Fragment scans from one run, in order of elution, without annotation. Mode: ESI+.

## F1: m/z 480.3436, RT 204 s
223.065:16
225.043:3
253.098:3
281.050:8
286.307:6
297.082:9
308.331:31
326.332:6
326.346:13
339.275:5
339.291:14
371.113:5
406.300:6
419.981:3
435.983:3
462.329:11
463.139:4
480.349:100

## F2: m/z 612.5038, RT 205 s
71.093:1
89.062:5
133.085:4
177.114:9
207.026:2
265.167:2
279.101:2
313.311:6
355.071:5
357.082:4
371.231:2
428.983:4
487.051:13
505.071:7
595.437:2
595.468:28
595.501:6
612.504:100

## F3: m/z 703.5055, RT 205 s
57.073:1
89.058:2
133.088:9
177.111:8
195.029:5
341.338:2
554.337:5
694.999:19
703.512:100

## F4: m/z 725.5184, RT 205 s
489.484:10
523.148:10
531.457:30
561.196:5
605.123:5
665.015:9
665.197:9
665.270:23
717.019:3
725.523:100

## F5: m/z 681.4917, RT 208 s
89.067:1
116.969:2
133.087:3
199.126:3
221.140:1
237.086:1
341.347:5
487.418:3
487.449:2
552.329:1
621.152:8
621.238:4
664.452:6
672.979:14
681.489:100

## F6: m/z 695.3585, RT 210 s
59.065:6
217.026:2
412.044:3
533.457:4
570.913:8
573.182:4
613.202:6
695.362:100

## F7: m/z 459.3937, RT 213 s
59.062:77
214.956:7
216.952:10
250.217:14
256.966:62
294.956:7
336.972:12
338.964:25
355.005:29
356.979:29
371.179:15
396.980:4
397.004:9
398.977:22
399.276:40
441.322:14
442.404:19
459.396:100

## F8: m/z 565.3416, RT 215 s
116.967:7
195.037:61
268.950:3
294.997:2
310.997:8
329.012:14
371.055:100
461.267:3

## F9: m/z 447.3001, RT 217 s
59.063:5
116.969:6
195.036:41
202.122:3
203.115:3
216.135:7
230.152:14
231.151:4
253.090:24
363.208:3
371.053:10
387.240:5
389.065:5
389.227:16
391.237:5
430.276:7
432.274:7
447.300:100

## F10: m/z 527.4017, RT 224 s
59.065:4
71.085:2
89.062:7
133.088:18
155.099:7
177.111:6
239.149:3
302.977:2
327.195:13
328.198:3
341.342:2
384.236:9
392.745:5
392.762:2
432.065:2
459.280:4
518.894:38
527.400:100

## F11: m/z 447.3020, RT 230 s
59.063:10
116.968:9
195.036:65
216.136:9
230.152:6
231.151:5
253.090:33
280.898:6
280.969:4
298.972:3
324.936:5
331.180:3
371.054:9
386.919:3
389.071:8
389.224:10
391.235:6
447.302:100

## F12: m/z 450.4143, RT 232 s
59.064:21
89.062:9
133.090:6
151.097:21
207.038:5
209.043:5
223.069:8
267.002:8
285.284:6
329.314:20
329.954:6
341.054:27
347.314:100
389.339:7
389.919:7
429.087:5
433.322:5
433.387:51

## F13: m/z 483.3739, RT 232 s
89.063:13
133.087:23
177.113:30
221.137:23
265.155:19
270.279:100
274.884:14
283.181:48
284.177:42
316.942:23
349.242:24
360.951:22
378.961:24
422.945:15
466.355:28
466.391:47
474.866:49
483.380:87

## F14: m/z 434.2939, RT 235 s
59.065:2
98.980:3
195.030:3
276.157:2
286.954:3
314.988:3
329.980:2
372.253:1
374.012:4
374.270:35
374.287:8
392.284:29
393.290:7
399.297:5
434.298:100

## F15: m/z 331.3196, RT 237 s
59.062:22
91.055:69
92.057:36
98.981:27
149.023:100
150.027:53
150.037:10
165.036:9
183.082:9
205.083:44
206.093:29
227.021:13
255.003:8
270.972:11
273.014:70
285.211:8
286.992:19
314.146:100

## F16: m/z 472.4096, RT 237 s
59.063:51
95.086:1
116.973:5
149.021:7
195.039:15
196.036:5
265.184:8
314.281:4
329.964:15
367.945:9
411.967:7
411.986:7
413.272:15
454.348:8
457.286:5
472.409:100

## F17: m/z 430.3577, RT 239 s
59.064:100
115.074:6
123.083:4
195.045:19
237.166:18
288.331:13
297.277:10
311.290:13
325.977:14
328.176:11
342.008:15
369.918:11
370.215:8
371.190:8
384.336:4
384.359:16
395.351:4
413.368:12

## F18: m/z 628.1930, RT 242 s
73.048:3
207.033:4
223.063:22
266.998:18
281.051:17
285.010:5
297.084:10
299.060:3
324.993:3
341.019:16
355.070:97
359.029:3
371.101:100
429.088:14
445.118:27
593.162:5
611.166:3
628.194:55

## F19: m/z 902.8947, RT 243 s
649.209:3
689.241:4
767.288:11
807.319:8
885.364:100
886.369:32

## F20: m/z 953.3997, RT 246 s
69.047:4
885.336:1
885.371:10
886.374:4
887.395:1
893.372:5
907.350:11
908.358:9
923.313:2
943.377:2
950.345:1
953.401:100

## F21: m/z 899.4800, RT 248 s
885.390:35
888.521:8
891.371:100
891.409:19

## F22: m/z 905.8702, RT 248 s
651.215:2
690.244:2
767.287:3
768.295:4
769.297:3
770.294:6
808.320:3
809.329:2
810.323:5
885.366:31
886.369:47
887.370:19
888.377:100
905.877:19

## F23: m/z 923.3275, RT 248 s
767.283:3
767.310:2
807.298:1
807.324:2
883.530:1
885.365:41
886.372:22
888.381:1
902.394:9
903.404:3
923.323:100

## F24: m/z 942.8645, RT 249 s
59.067:5
552.410:70
552.446:3
885.348:15
885.371:34
885.399:3
886.390:3
904.345:100

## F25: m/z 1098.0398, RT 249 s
391.284:3
689.240:2
767.289:2
807.325:3
885.368:100
886.367:68
902.392:21
902.895:10
903.400:10

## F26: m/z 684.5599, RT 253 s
89.061:1
133.086:3
177.112:2
221.138:1
341.339:2
385.364:1
415.253:2
429.088:1
489.438:3
490.441:13
521.298:4
543.341:5
581.303:1
602.411:16
623.513:1
624.396:1
667.533:20
684.559:100

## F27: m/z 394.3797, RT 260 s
59.063:100
133.087:14
146.875:10
195.124:74
196.043:8
200.043:13
229.928:18
232.984:33
232.997:12
250.992:29
293.006:31
311.011:14
334.038:10
341.221:8
359.292:21
377.262:20
377.282:13
377.330:52

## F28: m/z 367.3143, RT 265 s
149.028:9
159.068:2
173.081:20
220.972:7
240.197:9
263.016:12
331.336:10
367.316:100

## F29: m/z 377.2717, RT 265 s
98.980:7
116.969:3
116.993:5
195.038:3
196.925:7
214.949:6
256.964:92
261.074:3
274.974:30
314.987:2
316.977:7
317.022:2
377.272:100

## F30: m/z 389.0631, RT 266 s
116.968:29
134.979:4
152.987:2
195.036:100
371.056:23

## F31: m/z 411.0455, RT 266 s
217.018:100
393.384:6
411.048:14

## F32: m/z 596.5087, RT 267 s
59.063:16
133.086:4
184.074:100
185.082:39
186.078:4
207.099:9
402.201:55
413.996:25
477.390:73
510.259:14
518.506:21
536.269:53
536.296:61
554.281:14
561.389:22
579.478:75

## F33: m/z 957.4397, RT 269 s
59.061:3
895.220:13
957.441:100

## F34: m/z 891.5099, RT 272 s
195.045:3
217.016:48
303.304:14
321.312:22
338.341:55
389.061:3
503.455:100
503.496:12
554.282:7
554.298:5
554.346:42
554.369:18
690.140:7
697.476:13
697.494:9

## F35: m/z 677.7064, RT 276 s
303.305:3
304.308:5
305.309:2
321.316:6
322.317:11
323.322:6
338.342:52
339.345:100
340.348:49

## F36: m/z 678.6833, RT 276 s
97.099:3
135.118:4
241.238:5
255.255:3
303.303:5
304.309:5
305.312:7
321.316:6
322.318:15
323.321:14
324.321:4
338.342:48
339.345:97
340.347:100
341.096:24
341.351:33
616.275:7
678.680:82

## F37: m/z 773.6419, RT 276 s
184.074:2
376.294:11
394.298:4
419.313:2
436.309:100
454.324:5
773.641:66

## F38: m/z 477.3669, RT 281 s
59.063:77
195.037:5
196.042:4
305.037:4
335.175:4
354.941:3
417.136:4
417.172:12
477.370:100

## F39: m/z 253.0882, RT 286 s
59.063:40
88.937:2
114.953:3
116.969:70
134.980:5
152.989:3
195.037:100
253.090:10

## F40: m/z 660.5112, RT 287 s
125.000:2
184.074:100
660.508:49

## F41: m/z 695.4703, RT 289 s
580.548:100
622.323:83

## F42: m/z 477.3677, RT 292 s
59.063:95
195.040:6
416.967:3
477.366:100

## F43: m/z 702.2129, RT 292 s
223.064:14
267.001:9
281.050:16
285.012:4
297.079:12
299.060:4
315.092:3
341.018:28
355.070:65
359.030:6
371.103:64
429.087:41
445.117:41
463.133:3
519.132:6
667.174:12
685.182:4
702.211:100

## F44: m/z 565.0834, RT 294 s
116.967:6
159.011:2
195.035:23
203.084:3
268.944:2
310.999:7
328.996:3
329.013:18
353.036:5
371.054:100
382.913:4
444.376:10
517.485:3
547.434:7
565.087:11

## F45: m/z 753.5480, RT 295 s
184.074:10
195.035:10
228.208:2
237.081:25
441.301:6
444.383:10
515.572:2
517.469:100
559.454:2

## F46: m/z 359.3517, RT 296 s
59.063:5
118.920:5
136.928:24
196.953:26
196.988:6
214.972:3
217.018:27
234.920:7
239.000:58
239.019:27
248.062:10
256.968:14
298.959:44
299.008:19
299.054:4
299.099:8
341.019:12
342.098:100

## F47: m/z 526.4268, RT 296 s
59.067:10
133.085:5
133.093:10
177.115:6
283.176:14
327.199:100
327.220:15
405.945:34
446.387:27
446.410:27

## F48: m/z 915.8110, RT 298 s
59.062:14
517.472:78
518.483:2
519.476:6
602.526:6
793.482:5
811.705:35
915.799:100

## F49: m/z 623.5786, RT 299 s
59.063:14
195.034:2
210.184:3
227.209:1
237.085:2
261.130:2
286.248:25
329.019:1
371.055:14
371.087:1
420.336:1
429.114:2
429.219:1
517.476:5
525.378:3
547.521:20
588.474:3
623.583:100

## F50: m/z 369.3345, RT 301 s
59.062:3
83.086:2
95.088:4
128.953:3
139.113:3
178.960:3
179.200:3
221.009:6
264.940:3
281.276:6
296.295:3
308.907:2
309.011:2
309.176:3
309.274:4
335.332:16
352.357:100
369.335:11

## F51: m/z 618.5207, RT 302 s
59.063:4
558.468:18
573.428:4
618.522:100

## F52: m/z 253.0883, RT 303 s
59.063:38
88.937:2
114.953:4
116.968:69
134.979:6
152.990:3
195.036:100
253.089:9

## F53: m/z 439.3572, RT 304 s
59.063:7
195.036:6
214.956:10
217.018:6
240.154:5
274.974:5
379.067:9
439.354:100

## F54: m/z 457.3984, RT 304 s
59.063:52
217.013:4
232.988:8
256.967:18
292.993:13
293.013:4
314.984:76
338.967:23
396.995:100
399.260:10
457.396:81

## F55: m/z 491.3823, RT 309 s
59.063:95
195.040:8
280.997:4
282.996:3
479.448:4
491.383:100

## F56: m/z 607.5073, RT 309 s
59.065:23
64.987:12
135.121:17
184.071:34
195.029:13
195.040:11
217.018:70
218.022:14
253.083:23
413.051:19
413.262:100
413.422:19
590.468:46
607.511:47

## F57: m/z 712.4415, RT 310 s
444.378:2
445.388:5
517.472:20
518.474:100
630.447:9
712.448:4

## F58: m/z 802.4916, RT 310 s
184.074:35
185.077:2
518.465:3
590.448:6
608.413:3
608.463:100
700.480:4
722.563:6
784.581:18

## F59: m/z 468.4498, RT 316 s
59.063:100
89.059:15
133.084:17
177.114:14
180.174:23
239.143:5
283.175:64
339.100:6
380.373:7
450.425:5
451.367:23
451.414:5
451.444:5
468.449:80

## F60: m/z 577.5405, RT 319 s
123.117:2
444.385:3
446.404:3
519.485:100
524.315:3

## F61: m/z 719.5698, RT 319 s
59.060:1
184.074:27
195.041:1
519.491:5
532.474:2
604.545:3
613.294:2
661.532:1
701.526:1
719.564:100

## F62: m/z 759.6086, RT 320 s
184.073:28
371.052:8
519.489:16
531.474:2
531.496:5
565.079:3
565.374:3
574.486:2
574.503:4
701.555:100

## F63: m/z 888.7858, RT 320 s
184.075:5
271.017:7
385.270:6
389.313:12
532.489:28
609.520:11
610.524:12
611.518:100
724.555:16
726.517:15
829.538:9
830.503:6
830.554:39
830.589:6
835.542:6
853.586:9
871.540:22
888.788:54

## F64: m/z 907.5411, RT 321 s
195.036:6
371.056:6
389.064:9
519.488:100
713.515:40
907.539:11

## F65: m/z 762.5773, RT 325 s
184.073:17
575.503:4
576.504:6
577.508:33
621.541:3
704.521:100

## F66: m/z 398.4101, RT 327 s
59.063:100
62.064:2
340.358:43
381.343:3
381.377:12

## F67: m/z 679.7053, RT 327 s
133.086:4
184.072:51
185.078:3
340.356:100
517.469:24
517.479:8
533.514:3
536.483:21
679.698:32

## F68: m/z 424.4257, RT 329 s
59.063:100
149.024:11
151.095:4
239.148:13
364.247:3
364.264:14
407.342:11
424.428:53

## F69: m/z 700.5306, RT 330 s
184.071:26
184.079:10
195.019:2
195.033:2
253.100:15
280.261:62
282.277:17
282.296:2
306.281:25
308.291:2
506.521:20
559.462:9
689.556:13
700.528:100

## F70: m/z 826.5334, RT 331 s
311.256:1
313.270:1
439.214:1
549.482:2
567.488:2
621.495:2
643.461:14
739.436:1
746.573:3
752.524:1
767.461:15
808.588:1
823.847:1
826.529:100

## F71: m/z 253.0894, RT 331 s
59.063:40
88.937:3
114.952:2
116.968:69
134.979:7
152.989:2
195.037:100
253.089:13

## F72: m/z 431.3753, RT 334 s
116.969:19
134.976:5
166.087:2
166.097:3
192.106:2
195.036:71
237.083:100
344.942:3
431.382:26

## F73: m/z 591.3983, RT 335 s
59.064:13
427.017:8
472.408:6
533.350:100
533.385:4
591.404:37

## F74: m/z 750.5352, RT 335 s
184.074:21
330.276:11
498.424:4
565.494:3
565.518:2
609.484:2
692.520:100

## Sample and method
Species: Mus musculus
Material: Sciatic Nerve
Method: positive ion mode
Health: control
Genotype: db/m control
Dataset: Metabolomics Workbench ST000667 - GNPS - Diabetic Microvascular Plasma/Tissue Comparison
